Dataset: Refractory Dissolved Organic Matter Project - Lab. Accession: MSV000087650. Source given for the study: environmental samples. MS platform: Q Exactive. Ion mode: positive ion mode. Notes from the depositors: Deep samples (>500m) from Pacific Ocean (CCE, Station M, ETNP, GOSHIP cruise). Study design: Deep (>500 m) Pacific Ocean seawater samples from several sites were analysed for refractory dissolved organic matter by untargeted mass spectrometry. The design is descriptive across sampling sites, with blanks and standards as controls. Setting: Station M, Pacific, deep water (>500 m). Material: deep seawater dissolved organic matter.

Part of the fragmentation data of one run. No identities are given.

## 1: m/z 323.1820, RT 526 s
<masses>66.9417 125.8814 140.9889 163.1118 183.9316 187.1105 203.1064 204.8358 209.1313 217.1217 221.1316 225.1264 231.1353 235.1102 235.1485 245.1528 247.1098 249.1257 263.1047 263.1437 277.1568 287.9983 291.1336 291.1581 291.1915 295.1678 305.1507 323.1826</masses>
<heights>1 1 1 1 1 1 1 1 1 1 2 1 1 1 1 1 1 1 2 4 1 1 1 1 1 2 1 100</heights>

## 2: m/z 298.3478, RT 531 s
<masses>94.9223 110.9334 119.9829 124.0202 168.1643 186.2209 223.7566 256.1041 298.3455</masses>
<heights>1 1 1 1 1 2 1 1 100</heights>

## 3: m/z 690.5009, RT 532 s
<masses>63.0777 85.0468 85.9212 135.1546 185.1168 186.1332 303.9775 359.3932 447.3162 454.7915 461.3315 475.3480 690.4994</masses>
<heights>1 1 1 1 1 1 1 1 19 1 10 16 100</heights>

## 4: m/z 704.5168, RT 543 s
<masses>77.0985 95.8985 235.1776 249.1923 252.1551 413.4292 426.3641 461.3324 462.3364 474.2540 475.3479 476.3499 513.2902 567.6591 601.6736 704.5149</masses>
<heights>1 1 1 1 1 1 1 27 4 1 19 3 1 1 1 100</heights>

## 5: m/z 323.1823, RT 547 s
<masses>52.0170 52.0191 67.9384 84.0681 89.8932 109.0999 137.1053 177.0889 178.8570 181.1039 203.1421 209.0955 221.0946 221.1314 245.1179 249.1636 263.1447 264.1467 277.1582 291.1027 291.1364 295.1328 295.1680 299.9969 305.0817 305.1495 323.1841</masses>
<heights>1 1 1 2 1 1 1 1 2 1 1 2 1 2 2 2 7 1 2 1 3 2 3 1 1 4 100</heights>

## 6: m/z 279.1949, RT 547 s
<masses>59.9813 62.9020 69.0093 88.9676 125.1502 139.9425 145.0999 149.0226 149.0959 173.0957 177.1266 187.1117 191.1063 205.1223 209.0956 215.1809 219.1158 219.1368 223.1300 233.1152 237.0903 237.1271 247.1696 251.1056 251.1429 255.0231 275.3275 279.1963</masses>
<heights>2 2 2 2 2 2 4 7 2 2 3 3 6 5 2 2 4 4 9 3 4 6 4 6 9 2 2 100</heights>

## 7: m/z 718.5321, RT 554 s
<masses>249.1918 266.1701 475.3479 476.3516 718.5304</masses>
<heights>3 2 53 13 100</heights>

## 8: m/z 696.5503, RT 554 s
<masses>58.9826 103.1403 152.0235 167.1753 186.1448 200.1985 209.2010 210.1842 225.8275 226.1795 227.2108 260.8526 294.0546 342.2267 417.3474 418.3309 435.3599 436.3412 453.3674 463.7076 547.2036</masses>
<heights>5 5 5 6 5 5 11 100 6 15 85 5 5 5 12 9 14 9 10 6 5</heights>

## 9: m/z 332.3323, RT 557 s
<masses>91.0537 119.0848 240.2677 241.2711 332.3298</masses>
<heights>7 1 13 2 100</heights>

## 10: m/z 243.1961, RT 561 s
<masses>53.0227 55.0043 68.1004 78.9210 83.8658 127.1552 128.1469 147.1149 153.9805 155.0302 167.8994 169.1002 173.0948 183.1162 187.1100 197.1311 197.2324 199.1108 201.0888 201.1260 211.1101 215.1047 215.1426 225.0902 225.1263 229.1778</masses>
<heights>14 15 17 16 15 20 19 19 17 17 17 39 42 82 47 56 16 19 19 41 31 46 100 33 48 51</heights>

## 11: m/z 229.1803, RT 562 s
<masses>62.0438 85.9755 101.1313 145.0996 151.0384 155.0838 157.0994 159.1156 169.0995 171.1146 173.0943 183.1151 184.1552 187.1104 201.0891 201.1260 206.8969 225.1339 227.0766</masses>
<heights>24 27 24 22 40 31 54 51 67 27 29 42 26 70 72 100 24 31 27</heights>

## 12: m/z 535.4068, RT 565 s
<masses>83.9927 93.1298 105.0730 106.9276 107.0839 122.9686 155.0550 180.9181 249.1942 377.4357 428.2383 471.9346 503.3794 515.6014 528.0029 535.4080</masses>
<heights>5 4 4 4 4 4 4 5 7 4 5 5 100 5 7 38</heights>

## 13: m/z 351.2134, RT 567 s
<masses>51.9474 95.0483 119.0839 132.0552 141.1278 159.1157 163.0737 197.2146 199.0767 213.1263 239.1042 277.1203 277.1583 291.1360 291.1738 295.2661 309.1470 319.2264 323.1641 351.2132</masses>
<heights>3 3 3 3 3 3 3 3 3 3 4 3 5 7 5 3 5 3 5 100</heights>

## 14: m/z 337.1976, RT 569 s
<masses>62.9816 81.0346 133.9167 168.9484 169.0282 259.1665 263.1414 277.1194 277.1585 295.1679 301.1467 305.1512 309.1832 337.2003</masses>
<heights>19 8 9 9 20 9 15 14 33 22 8 18 9 100</heights>

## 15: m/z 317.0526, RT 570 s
<masses>61.0748 72.0041 78.9124 83.8811 104.0497 114.9404 122.9337 142.0485 149.9982 156.1320 173.0939 218.8219 220.1234 225.1253 229.1207 229.1580 239.1050 239.1395 243.1373 257.1171 257.1531 257.1880 271.1691 285.1470 285.1837 295.3178 299.1635 317.0535</masses>
<heights>1 1 1 1 1 1 1 1 1 1 2 1 2 1 2 2 1 1 2 2 5 1 1 2 2 1 2 100</heights>

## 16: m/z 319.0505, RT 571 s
<masses>61.0667 64.0604 66.0694 70.0887 100.0777 120.8372 152.1814 157.9870 170.8267 173.1333 189.0903 199.1104 220.1244 227.1051 231.1385 232.8509 241.1589 245.1547 255.1380 255.2107 259.0953 259.1317 259.1708 273.2225 287.1630 291.1766 304.8412 319.0498</masses>
<heights>1 1 1 1 2 1 1 2 1 1 2 2 2 1 2 1 2 2 2 2 2 2 3 1 3 1 1 100</heights>

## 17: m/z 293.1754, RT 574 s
<masses>57.0774 85.8918 94.9343 95.0854 134.0174 149.0223 149.0960 156.9528 157.0220 197.8357 205.0848 205.1226 205.1573 205.1743 233.1328 233.1538 248.1256 257.1879 261.1115 261.1857 265.1236 265.1591 273.0326 278.8823 283.0549 287.0501 291.0429</masses>
<heights>5 6 6 7 7 52 8 6 7 7 8 11 10 7 19 8 7 8 100 18 13 11 16 7 10 13 13</heights>

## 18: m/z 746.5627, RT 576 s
<masses>56.0340 119.8936 127.9870 202.2414 249.1913 271.1344 359.9461 393.6830 434.4938 445.2832 459.1908 475.3477 489.7817 503.3796 687.4962 697.9703 746.5608</masses>
<heights>1 2 2 2 3 2 2 2 2 2 2 23 2 30 2 2 100</heights>

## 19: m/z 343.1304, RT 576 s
<masses>93.9073 112.9346 123.0795 140.1381 187.1110 197.8401 220.2423 227.1420 243.2337 250.9027 254.8860 255.1375 265.1556 269.1151 269.1521 283.1314 283.1679 297.1853 299.1630 311.1296 311.1629 311.1962 325.1797 325.2174 330.7639 330.9963 343.1291</masses>
<heights>3 3 3 3 3 3 3 3 3 3 3 5 5 4 9 9 16 5 3 4 7 4 4 4 3 3 100</heights>

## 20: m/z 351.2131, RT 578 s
<masses>54.9183 92.1024 92.8878 119.0126 134.8971 142.8995 157.9325 177.1270 191.0340 191.8835 197.7809 215.8972 231.0963 243.9150 259.1672 270.1283 291.1712 309.1794 319.1297 333.1317 351.2112</masses>
<heights>6 6 6 6 6 5 5 6 5 5 5 6 5 5 6 5 15 6 9 7 100</heights>

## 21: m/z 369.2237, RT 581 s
<masses>98.9078 117.0306 138.1337 151.9119 173.1324 187.9516 194.0775 249.1652 266.1528 267.1376 291.1423 291.1750 291.9145 295.1688 309.1501 309.1853 324.3231 337.1814 351.1964</masses>
<heights>16 20 16 16 16 18 17 26 16 18 16 17 18 29 48 100 67 57 37</heights>

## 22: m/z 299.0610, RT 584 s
<masses>87.0500 94.0432 122.0455 130.1695 131.8763 207.8097 215.7491 217.0459 225.1266 225.1618 239.1062 239.1424 239.1790 253.1589 267.1372 271.1690 281.1519</masses>
<heights>22 21 21 20 18 21 21 21 35 23 31 100 52 21 38 21 47</heights>

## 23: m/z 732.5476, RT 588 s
<masses>63.0758 70.0456 76.8811 76.9382 138.0896 144.0218 185.0179 241.9621 245.2462 318.2144 324.0610 475.3513 489.3649 631.2139 732.5472</masses>
<heights>4 5 4 4 4 4 4 4 4 4 4 35 30 5 100</heights>

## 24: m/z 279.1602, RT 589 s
<masses>95.0848 149.0227 205.0859 219.1009 221.1887 222.1031 223.1101 233.1328 251.1420 261.1260</masses>
<heights>3 56 3 4 3 24 4 9 100 2</heights>

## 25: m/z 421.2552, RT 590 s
<masses>60.8907 66.9073 81.0390 131.0909 131.9048 133.0999 146.9820 210.1861 219.1374 253.9335 321.1427 361.2179 368.0401 404.3425 421.2564</masses>
<heights>2 3 3 3 3 3 4 4 2 3 3 3 3 5 100</heights>

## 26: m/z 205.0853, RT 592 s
<masses>75.0168 114.9098 115.8636 121.0991 129.1040 145.1002 159.1168 163.0743 177.0910 187.1109 205.0849</masses>
<heights>6 7 7 6 7 21 10 15 12 7 100</heights>

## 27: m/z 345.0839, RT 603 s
<masses>51.9759 98.9682 100.9287 110.0635 136.1453 235.2992 239.1062 285.1482 285.1834 313.1774 313.2144 345.0867</masses>
<heights>3 4 4 4 4 3 5 4 4 6 6 100</heights>

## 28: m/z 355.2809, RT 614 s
<masses>355.2447 355.2812</masses>
<heights>32 100</heights>

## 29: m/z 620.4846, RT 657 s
<masses>252.1562 266.1717 267.1548 376.3171 377.3206 620.4833</masses>
<heights>4 5 7 68 12 100</heights>

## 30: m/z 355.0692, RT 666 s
<masses>73.0463 91.0568 93.0360 109.0672 114.0727 268.9772 285.0085 286.9877 303.0190 304.9981 339.0364 355.0687</masses>
<heights>8 100 3 3 23 34 76 24 46 5 3 78</heights>

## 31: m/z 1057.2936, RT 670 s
<masses>91.0568 149.0447 167.0547 168.0559 221.0838 225.0421 226.0439 227.0217 227.0402 239.0939 240.0948 241.0900 281.0531 285.0067 299.0603 300.0609 301.0583 303.0208 346.9756 355.0687 356.0701 357.0652 358.0709 359.0267 360.0276 361.0251 362.0302 416.0369</masses>
<heights>33 27 75 17 14 63 18 17 15 96 33 26 11 25 100 62 39 15 11 51 36 31 11 72 37 36 12 14</heights>

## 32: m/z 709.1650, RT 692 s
<masses>59.0749 67.0617 92.0588 161.1394 165.1161 179.8088 204.0458 210.8183 219.1009 257.7498 282.7530 298.1336 305.3076 305.3414 308.2712 314.0750 325.9179 365.7454 369.9856 526.9295 709.1642</masses>
<heights>1 1 1 1 1 1 1 1 1 1 1 1 1 1 1 1 1 1 1 1 100</heights>

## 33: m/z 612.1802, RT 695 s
<masses>91.0568 114.0728 149.0444 167.0548 169.0512 221.0832 239.0940 240.0948 241.0909 268.9771 270.9745 285.0082 286.0095 287.0086 299.0606 300.0612 301.0579 303.0188 305.0178 346.9731 355.0684 356.0693 357.0664 373.0783 374.0796 375.0769 417.0334 420.9916</masses>
<heights>42 13 10 31 7 9 59 19 27 9 7 20 9 16 38 18 34 15 10 9 62 39 100 11 7 19 10 20</heights>

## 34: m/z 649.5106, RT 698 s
<masses>166.0837 220.1675 234.1824 249.1936 250.1788 264.1926 266.1731 291.2028 307.1976 321.2143 335.2288 349.2441 363.2610 377.2759 391.2896 405.3080 419.3222 431.3602 433.3440 447.3534 459.3535 461.3683 463.3861 475.3481 489.3704 491.3794 507.3731 603.5071</masses>
<heights>5 7 8 7 5 9 5 34 74 13 58 12 14 15 11 12 21 14 7 92 10 10 12 64 7 100 23 10</heights>

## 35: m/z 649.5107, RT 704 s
<masses>143.0513 220.1668 234.1820 250.1776 264.1935 266.1716 291.2031 307.1980 321.2140 335.2295 347.2672 349.2484 363.2626 377.2746 391.2919 405.3108 419.3224 431.3593 433.3424 447.3539 459.3580 461.3738 463.3886 475.3485 487.3449 491.3802 507.3741 603.5131</masses>
<heights>4 15 9 8 9 6 34 88 15 60 5 16 17 15 13 12 25 17 7 100 12 12 9 74 4 95 26 6</heights>

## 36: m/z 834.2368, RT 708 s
<masses>91.0566 114.0730 149.0446 167.0548 221.0844 225.0421 239.0940 240.0946 241.0918 268.9784 285.0088 287.0092 299.0607 300.0615 301.0589 303.0209 344.9720 355.0689 356.0691 357.0667 359.0279 360.0276 361.0242 373.0775 375.0814 415.0392 417.0370 420.9962</masses>
<heights>26 10 20 60 14 29 94 22 26 11 28 10 100 37 48 12 18 84 39 51 37 20 34 18 14 12 14 10</heights>

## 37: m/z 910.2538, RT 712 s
<masses>91.0568 114.0722 149.0436 167.0546 169.0514 221.0834 225.0429 226.0423 227.0399 239.0939 240.0957 241.0900 287.0079 299.0606 300.0615 301.0588 302.0600 355.0694 356.0699 357.0663 358.0669 359.0277 359.0655 360.0281 361.0247 362.0237 363.0220 420.9922</masses>
<heights>36 16 19 57 17 11 30 16 19 84 38 43 15 64 37 54 14 37 29 55 16 57 11 64 100 27 21 20</heights>

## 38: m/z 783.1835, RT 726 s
<masses>54.0412 56.0265 60.9451 62.9622 76.0096 130.1127 175.9888 188.9422 248.8628 263.9539 272.8250 273.0486 518.5862 737.2124 783.1824</masses>
<heights>1 1 1 1 1 1 1 1 1 1 1 1 1 2 100</heights>

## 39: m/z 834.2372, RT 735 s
<masses>91.0568 114.0720 149.0442 167.0546 221.0826 225.0418 239.0937 240.0947 241.0909 285.0075 299.0605 300.0610 301.0581 303.0177 344.9743 346.9733 355.0682 356.0685 357.0666 359.0272 360.0269 361.0252 373.0782 374.0802 375.0768 415.0349 417.0349 418.9968</masses>
<heights>24 8 17 50 12 24 79 23 23 18 100 39 42 12 15 10 80 39 58 43 18 24 16 9 12 11 11 9</heights>

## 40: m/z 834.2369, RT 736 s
<masses>91.0567 149.0444 167.0545 168.0544 221.0837 225.0416 227.0382 239.0938 240.0942 241.0912 285.0070 299.0604 300.0599 301.0577 303.0184 344.9753 346.9724 355.0685 356.0682 357.0663 359.0262 360.0266 361.0248 373.0779 375.0781 415.0356 417.0313 420.9927</masses>
<heights>29 16 64 9 17 27 11 93 25 22 24 100 36 43 11 15 9 81 44 64 44 22 30 16 13 13 15 11</heights>

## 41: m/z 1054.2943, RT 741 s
<masses>91.0567 114.0725 149.0444 167.0545 168.0545 221.0823 225.0418 226.0423 227.0202 239.0939 240.0953 281.0506 285.0082 286.9882 299.0602 300.0606 303.0187 344.9727 345.9763 355.0679 356.0675 359.0273 360.0270 373.0787 415.0366 416.0353 418.9944 851.0208</masses>
<heights>24 9 15 45 5 16 40 10 10 84 16 12 13 8 100 35 14 15 6 49 25 64 28 10 14 7 7 4</heights>

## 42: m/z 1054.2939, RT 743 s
<masses>91.0567 149.0444 167.0546 168.0558 190.0710 221.0838 225.0415 226.0435 227.0227 239.0939 240.0937 268.9776 281.0507 285.0089 286.0108 286.9914 299.0602 300.0606 303.0189 344.9749 355.0689 356.0692 359.0267 360.0269 373.0796 374.0824 415.0397 419.9987</masses>
<heights>22 15 54 11 9 17 39 10 11 100 24 8 12 23 9 7 99 41 12 20 62 32 73 36 19 9 10 8</heights>

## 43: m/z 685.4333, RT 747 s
<masses>670.4074 685.4329</masses>
<heights>1 100</heights>

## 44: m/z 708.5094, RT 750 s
<masses>227.1993 400.4170 439.2027 495.2634 551.3258 607.3897</masses>
<heights>11 2 12 100 77 20</heights>

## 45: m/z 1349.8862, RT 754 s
<masses>63.9832 68.0410 70.0499 71.1020 113.0639 160.1833 166.1497 243.8442 249.8165 425.4366 438.8714 509.6610 540.7024 565.9074 632.0573 685.4323 686.4361 687.4390 728.4781 914.2426 1038.4994 1079.0833 1312.4484</masses>
<heights>2 2 2 3 3 2 3 3 3 3 3 3 2 3 3 50 100 48 3 3 3 3 3</heights>

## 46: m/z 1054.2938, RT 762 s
<masses>91.0567 114.0730 149.0440 167.0545 190.0696 221.0840 225.0416 226.0428 227.0231 239.0939 240.0945 268.9785 281.0507 285.0070 299.0602 300.0620 303.0189 304.0209 344.9768 345.9763 355.0683 356.0697 359.0264 360.0280 373.0815 415.0370 416.0364 418.9976</masses>
<heights>26 12 19 63 7 12 41 9 7 93 21 10 12 17 100 38 14 4 16 10 61 35 64 33 12 12 7 10</heights>

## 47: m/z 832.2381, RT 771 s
<masses>61.0888 91.0567 114.0720 140.8354 149.0430 167.0545 190.0704 221.0829 225.0417 227.0201 239.0936 268.9774 281.0490 285.0083 286.9878 299.0600 303.0178 344.9745 355.0676 359.0264 373.0783 399.0910 415.0324 418.9924 479.3864 540.0990 558.1943 559.5594</masses>
<heights>5 19 8 3 12 45 7 13 30 6 71 12 11 22 7 100 11 23 92 55 23 3 18 10 4 3 5 4</heights>

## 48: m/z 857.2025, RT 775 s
<masses>55.0548 56.0638 62.0307 81.0069 107.0445 117.8777 153.8399 232.8639 236.9529 255.3039 293.7886 305.7853 402.9258 438.9607 464.3516 486.6890 519.9349 769.5903 857.2007</masses>
<heights>1 1 1 1 1 1 1 1 1 1 1 1 1 1 1 1 1 1 100</heights>

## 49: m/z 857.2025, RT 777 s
<masses>52.0651 62.9725 68.8966 83.8861 127.8947 193.8829 303.8267 337.2291 474.0936 615.6726 769.6880 797.8758 804.1884 854.1938 857.2007</masses>
<heights>1 1 1 1 1 1 1 1 1 1 2 1 1 1 100</heights>

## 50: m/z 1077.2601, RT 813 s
<masses>53.0697 55.0489 64.8824 88.0361 104.0704 106.9587 135.0660 141.9655 161.1353 187.0815 225.1198 308.2421 314.1715 338.9712 565.4894 653.5304 775.6279 816.6007 959.3507 973.7442 1077.2443</masses>
<heights>22 25 23 25 23 24 25 25 26 23 25 26 29 27 28 26 26 26 32 24 100</heights>

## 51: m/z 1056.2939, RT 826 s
<masses>91.0567 114.0728 149.0443 167.0548 221.0828 225.0417 226.0435 227.0212 239.0940 240.0947 241.0908 281.0490 285.0069 299.0605 300.0614 301.0578 303.0183 344.9733 355.0685 356.0690 357.0670 359.0267 360.0271 361.0246 373.0797 415.0369 417.0345 418.9942</masses>
<heights>19 9 16 54 15 41 7 10 84 22 14 10 17 100 37 28 13 14 60 20 23 61 24 24 11 9 7 8</heights>

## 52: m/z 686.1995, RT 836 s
<masses>91.0566 114.0725 149.0439 167.0545 169.0509 221.0832 225.0419 226.0425 227.0241 227.0367 239.0935 240.0939 241.0908 285.0080 299.0605 300.0604 301.0579 303.0189 341.0158 355.0684 356.0687 357.0660 359.0263 360.0270 361.0242 418.9943 420.9914 431.0833</masses>
<heights>36 14 11 40 7 8 25 9 9 9 51 12 19 10 22 9 13 6 9 28 14 34 93 60 100 6 12 14</heights>

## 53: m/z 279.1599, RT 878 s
<masses>71.9379 116.8562 149.0231 213.0366 219.1010 255.8797</masses>
<heights>14 16 100 16 27 17</heights>
